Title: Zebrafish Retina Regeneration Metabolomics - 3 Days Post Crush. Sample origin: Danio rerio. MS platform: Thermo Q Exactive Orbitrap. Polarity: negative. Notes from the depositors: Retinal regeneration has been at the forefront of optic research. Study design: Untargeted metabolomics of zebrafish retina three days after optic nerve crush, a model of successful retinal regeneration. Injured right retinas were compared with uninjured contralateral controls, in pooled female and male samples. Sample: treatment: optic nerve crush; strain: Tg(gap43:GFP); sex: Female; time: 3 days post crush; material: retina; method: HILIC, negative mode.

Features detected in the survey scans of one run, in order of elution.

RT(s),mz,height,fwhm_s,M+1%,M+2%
345,211.930,2.7e4,13,-,-
345,616.825,2.1e4,4,-,-
345,130.095,2.1e4,6,-,-
345,201.113,1.8e4,13,-,-
346,474.909,6.2e4,39,-,-
346,74.961,4.1e4,17,-,-
346,175.124,2.7e4,14,-,-
346,186.158,2.5e4,12,-,-
346,396.877,2.3e4,8,-,-
346,145.013,2.0e4,7,-,-
347,237.953,1.8e5,18,-,-
347,453.904,4.1e4,66,-,-
347,397.931,3.6e4,16,-,-
347,202.906,3.3e4,6,-,-
349,255.961,4.8e4,81,-,-
350,139.000,2.5e5,3,-,-
350,199.022,2.4e5,3,-,-
350,290.985,1.7e5,3,-,-
350,221.004,1.5e5,3,-,-
350,174.977,1.1e5,3,-,-
350,161.108,2.9e4,22,-,-
351,234.959,6.8e4,23,-,-
351,534.876,3.2e4,18,-,-
351,475.854,2.8e4,17,-,-
351,135.019,2.7e4,38,-,-
351,415.888,2.7e4,22,-,-
352,172.961,3.5e4,19,-,-
353,167.033,1.3e5,4,-,-
353,136.862,4.4e4,23,-,-
353,132.953,4.1e4,13,-,-
354,211.931,5.5e4,12,-,-
354,594.843,3.2e4,13,-,-
354,146.045,2.9e4,9,-,-
354,139.003,2.6e4,10,-,-
356,209.043,7.0e4,5,-,-
356,92.927,4.1e4,19,-,-
356,372.898,2.4e4,15,-,-
357,474.855,9.3e4,69,-,-
357,94.924,3.3e4,15,-,-
357,372.874,2.5e4,4,-,-
357,240.946,2.4e4,26,-,-
358,102.055,1.2e5,129,-,-
358,430.870,3.6e4,126,-,-
359,187.061,3.1e4,10,-,-
359,516.865,2.7e4,15,-,-
360,116.941,2.2e4,16,-,-
361,165.019,1.3e5,5,-,-
361,134.894,5.3e4,39,-,-
361,136.862,4.1e4,18,-,-
361,168.030,2.7e4,9,-,-
361,251.149,2.7e4,13,-,-
361,260.974,2.2e4,7,-,-
362,441.035,2.2e5,5,-,-
362,99.925,1.4e5,31,-,-
362,134.864,1.0e5,155,-,-
362,132.953,5.1e4,8,-,-
362,423.034,5.0e4,5,-,-
362,421.036,4.8e4,6,-,-
362,139.051,3.7e4,6,-,-
362,193.098,3.1e4,53,-,-
362,147.092,3.1e4,48,-,-
362,197.994,2.8e4,22,-,-
362,136.015,2.7e4,10,-,-
362,175.024,2.7e4,25,-,-
362,139.014,2.2e4,8,-,-
363,683.227,1.9e5,4,-,-
363,387.115,1.8e5,6,-,-
363,423.113,1.7e5,6,-,-
363,479.054,1.2e5,4,-,-
363,496.180,8.4e4,5,-,-
363,457.051,8.0e4,5,-,-
363,565.137,6.3e4,4,-,-
363,431.142,5.6e4,5,-,-
363,415.110,5.2e4,4,-,-
363,225.062,2.3e4,5,-,-
364,300.913,3.1e4,47,-,-
365,132.867,1.6e5,282,-,-
365,150.067,6.0e4,527,-,-
365,172.953,3.7e4,22,-,-
365,189.076,3.1e4,10,-,-
365,130.050,3.0e4,9,-,-
365,232.931,2.9e4,19,-,-
366,196.073,1.1e5,7,-,-
366,550.841,2.9e4,8,-,-
366,514.837,2.7e4,17,-,-
366,269.213,2.5e4,21,-,-
367,175.061,6.6e4,4,-,-
367,183.102,2.9e4,20,-,-
368,103.003,1.2e5,49,-,-
368,132.953,5.4e4,6,-,-
368,126.019,3.3e4,23,-,-
369,101.980,1.1e5,22,-,-
369,201.906,1.0e5,44,-,-
369,133.076,3.3e4,70,-,-
370,374.950,5.4e4,87,-,-
370,417.323,4.7e4,139,-,-
370,172.961,4.2e4,19,-,-
370,352.930,3.6e4,47,-,-
370,119.036,3.0e4,5,-,-
370,594.843,3.0e4,8,-,-
